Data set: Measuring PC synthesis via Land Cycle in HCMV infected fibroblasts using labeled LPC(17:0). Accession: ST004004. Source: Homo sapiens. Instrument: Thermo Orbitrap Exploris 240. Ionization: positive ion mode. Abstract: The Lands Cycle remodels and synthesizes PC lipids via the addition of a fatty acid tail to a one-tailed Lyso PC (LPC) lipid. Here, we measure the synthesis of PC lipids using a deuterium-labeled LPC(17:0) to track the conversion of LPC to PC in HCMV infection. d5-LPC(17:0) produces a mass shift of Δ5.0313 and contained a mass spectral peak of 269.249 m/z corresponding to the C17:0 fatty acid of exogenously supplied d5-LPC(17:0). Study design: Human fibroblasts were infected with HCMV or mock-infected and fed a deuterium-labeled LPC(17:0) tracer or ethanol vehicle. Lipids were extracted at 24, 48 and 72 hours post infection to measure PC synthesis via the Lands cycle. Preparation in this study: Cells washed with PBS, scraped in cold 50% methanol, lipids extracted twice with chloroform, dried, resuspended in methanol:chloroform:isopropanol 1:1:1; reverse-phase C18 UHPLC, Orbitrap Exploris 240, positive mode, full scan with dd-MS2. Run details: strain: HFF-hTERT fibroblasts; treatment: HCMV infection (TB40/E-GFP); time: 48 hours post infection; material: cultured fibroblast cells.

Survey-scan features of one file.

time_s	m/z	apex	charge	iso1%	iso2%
1067	393.2912	9.5e4	-	-	-
1068	448.2693	1.2e5	-	-	-
1070	660.3528	8.7e4	-	-	-
1071	415.2115	8.0e4	-	-	-
1072	671.6011	6.7e5	-	-	-
1072	520.3632	4.3e5	-	-	-
1072	563.4142	9.6e4	-	-	-
1072	728.6667	8.6e4	-	-	-
1073	484.2691	5.8e5	-	-	-
1073	569.3665	1.7e5	-	-	-
1073	419.2621	1.4e5	-	-	-
1073	617.4661	8.0e4	-	-	-
1073	904.8319	8.0e4	-	-	-
1073	752.3995	5.9e4	-	-	-
1074	684.3218	8.2e4	-	-	-
1076	377.1959	1.4e5	-	-	-
1076	405.2101	8.6e4	-	-	-
1077	427.1726	2.9e5	-	-	-
1078	904.8308	7.1e4	-	-	-
1079	529.4140	6.0e4	-	-	-
1080	479.3923	1.8e5	-	-	-
1080	685.6165	1.3e5	-	-	-
1080	713.6478	8.7e4	-	-	-
1080	464.3733	1.3e5	-	-	-
1081	503.3560	1.3e5	-	-	-
1081	678.3631	7.9e4	-	-	-
1082	601.5232	1.2e5	-	-	-
1083	478.3163	6.2e5	-	-	-
1083	521.3665	1.6e5	-	-	-
1083	441.1883	6.6e4	-	-	-
1084	720.4100	8.1e4	-	-	-
1084	282.2791	6.3e4	-	-	-
1085	878.8160	6.8e4	-	-	-
1085	532.3632	6.8e4	-	-	-
1086	684.6131	2.5e5	-	-	-
1086	380.3522	9.3e4	-	-	-
1087	424.2175	1.8e5	-	-	-
1087	712.6444	1.6e5	-	-	-
1088	740.6756	1.2e5	-	-	-
1088	210.1205	1.2e5	-	-	-
1088	490.3162	6.9e4	-	-	-
1089	494.4113	1.3e5	-	-	-
1090	574.3161	6.9e4	-	-	-
1093	395.2258	3.6e5	-	-	-
1093	366.3730	9.4e4	-	-	-
1093	506.3474	8.3e4	-	-	-
1094	551.3561	8.5e4	-	-	-
1094	610.4099	1.4e5	1	47	-
1094	707.3546	7.5e4	-	-	-
1095	904.8318	7.5e4	-	-	-
1099	277.1797	6.1e4	-	-	-
1105	442.2951	8.8e4	-	-	-
1106	478.3890	5.4e5	-	-	-
1107	514.3949	9.0e4	-	-	-
1107	878.8160	6.1e4	-	-	-
1108	398.3629	2.8e5	-	-	-
1108	450.3577	2.7e5	-	-	-
1117	357.3183	8.9e4	-	-	-
1118	904.8323	6.4e4	-	-	-
1119	479.3196	2.0e5	-	-	-
1120	488.3006	8.8e4	-	-	-
1132	878.8162	6.2e4	-	-	-
1145	209.1172	7.3e5	-	-	-
1145	962.9088	6.1e4	-	-	-
1150	676.5562	6.1e4	-	-	-
1150	225.1961	8.1e4	-	-	-
1153	760.5845	1.0e5	-	-	-
1155	209.1172	6.8e5	-	-	-
1161	358.3679	1.1e5	-	-	-
1183	527.3196	9.0e4	-	-	-
1186	962.9099	6.8e4	-	-	-
1190	470.3686	6.6e4	-	-	-
1192	209.1172	7.2e5	-	-	-
1195	535.1526	6.8e4	-	-	-
1203	904.8322	6.4e4	-	-	-
1222	302.3052	6.7e4	-	-	-
1225	878.8161	6.3e4	-	-	-
1229	564.4313	2.3e5	-	-	-
1229	536.4002	1.4e5	-	-	-
1230	591.4593	5.0e5	-	-	-
1242	417.1439	8.2e4	-	-	-
1243	904.8315	6.8e4	-	-	-
1252	878.8153	6.3e4	-	-	-
1253	363.1566	1.6e5	-	-	-
1256	535.3968	3.6e5	-	-	-
1257	493.4080	7.6e5	-	-	-
1259	414.2695	2.6e5	-	-	-
1260	507.3655	9.6e4	-	-	-
1260	904.8318	6.7e4	-	-	-
1265	648.5251	8.9e4	-	-	-
1266	306.2766	1.7e5	-	-	-
1266	420.3448	6.8e4	-	-	-
1267	592.4627	2.1e5	-	-	-
1268	587.4558	6.6e4	-	-	-
1269	484.2751	8.2e4	-	-	-
1273	209.1172	6.6e5	-	-	-
1279	209.1172	6.9e5	-	-	-
1289	286.3015	7.7e4	-	-	-
1290	878.8163	6.5e4	-	-	-
1298	513.8425	1.1e5	-	-	-
1299	431.2428	7.7e4	-	-	-
1300	399.3662	7.8e4	-	-	-
1301	401.1845	6.6e4	-	-	-
1305	474.0711	1.5e5	-	-	-
1307	209.1172	7.6e5	-	-	-
1307	526.3162	2.4e5	-	-	-
1307	572.4366	2.3e5	1	30	-
1307	657.5855	1.6e5	1	24	-
1307	484.3843	1.6e5	-	-	-
1307	498.3999	1.4e5	1	35	-
1307	440.3581	1.3e5	-	-	-
1307	613.5148	1.0e5	-	-	-
1307	454.3738	1.0e5	-	-	-
1307	488.3370	9.4e4	-	-	-
1307	445.2696	7.6e4	-	-	-
1307	394.1780	7.5e4	-	-	-
1307	661.4924	6.2e4	-	-	-
1307	904.7431	6.1e4	-	-	-
1308	369.3515	3.9e5	1	27	-
1308	404.2068	3.3e5	-	-	-
1308	616.4627	2.0e5	-	-	-
1308	542.4262	1.9e5	-	-	-
1308	274.2740	1.8e5	1	20	-
1308	680.4797	1.8e5	1	46	-
1308	464.2642	1.7e5	1	28	-
1308	630.4784	1.7e5	1	33	-
1308	585.4837	1.5e5	1	32	-
1308	674.5044	1.4e5	-	-	-
1308	558.4210	1.3e5	1	29	-
1308	668.6338	1.3e5	-	-	-
1308	700.6355	1.2e5	-	-	-
1308	548.3581	1.1e5	-	-	-
1308	209.2012	1.0e5	-	-	-
1308	435.3217	1.0e5	-	-	-
1308	718.5305	9.0e4	1	49	-
1308	878.8170	8.9e4	-	-	-
1308	904.8313	8.8e4	-	-	-
1308	641.5460	8.0e4	-	-	-
1308	426.3425	7.8e4	-	-	-
1308	557.4524	7.7e4	-	-	-
1308	512.3370	6.8e4	-	-	-
1308	748.5411	6.6e4	-	-	-
1308	978.8473	6.1e4	-	-	-
1308	760.5845	6.8e5	1	47	-
1308	764.5733	4.5e5	1	54	16
1308	786.6000	3.7e5	1	50	-
1308	788.6163	3.6e5	1	57	-
1308	750.5579	2.8e5	1	43	18
1308	528.4107	2.2e5	-	-	-
1308	586.4524	1.9e5	-	-	-
1308	961.8978	1.8e5	1	53	29
1308	673.5890	1.2e5	1	59	-
1308	704.5150	1.1e5	1	42	-
1308	932.8629	1.1e5	-	-	-
1308	810.6000	1.1e5	-	-	-
1308	646.4735	7.9e4	-	-	-
1308	935.8815	6.8e4	-	-	-
1309	920.5563	9.0e4	-	-	-
1309	446.2902	8.3e4	-	-	-
1309	988.9252	6.4e4	1	64	-
1310	295.9565	1.7e5	-	-	-
1310	607.4335	1.5e5	-	-	-
1310	608.3853	1.5e5	-	-	-
1310	564.3590	1.4e5	1	33	-
1310	520.3329	1.2e5	-	-	-
1310	565.3533	8.1e4	-	-	-
1310	310.0085	6.8e4	-	-	-
1311	445.2334	2.1e5	1	21	-
1311	587.3664	8.4e4	2	63	-
1311	652.4114	7.6e4	-	-	-
1312	579.4022	1.8e5	1	36	-
1312	397.1412	1.2e5	-	-	-
1312	635.4648	1.1e5	1	40	-
1312	415.1517	1.0e5	1	25	-
1312	505.1989	8.1e4	-	-	-
1313	551.3710	1.3e5	-	-	-
1313	609.3795	6.7e4	-	-	-
1313	425.1362	6.4e4	-	-	-
1313	608.4370	6.4e4	-	-	-
1314	497.3818	9.1e4	1	34	-
1315	278.2453	2.1e5	-	-	-
1315	439.1883	1.0e5	-	-	-
1316	760.8219	6.8e4	-	-	-
1317	226.9515	3.2e5	-	-	-
1317	498.9014	2.0e5	-	-	-
1317	634.8761	1.4e5	-	-	-
1317	770.8505	1.2e5	-	-	-
1317	692.8346	8.1e4	-	-	-
1317	608.8770	7.4e4	-	-	-
1317	420.8850	6.5e4	-	-	-
1317	430.9139	3.1e5	1	7	-
1317	702.8634	1.9e5	1	15	-
1318	566.8888	1.8e5	-	-	-
1318	429.2403	1.5e5	-	-	-
1318	362.9263	9.8e4	-	-	-
1319	288.9219	1.1e5	-	-	-
1319	838.8375	1.1e5	-	-	-
1321	379.1307	2.2e5	-	-	-
1327	790.5591	7.6e4	-	-	-
1335	513.8429	4.4e5	-	-	-
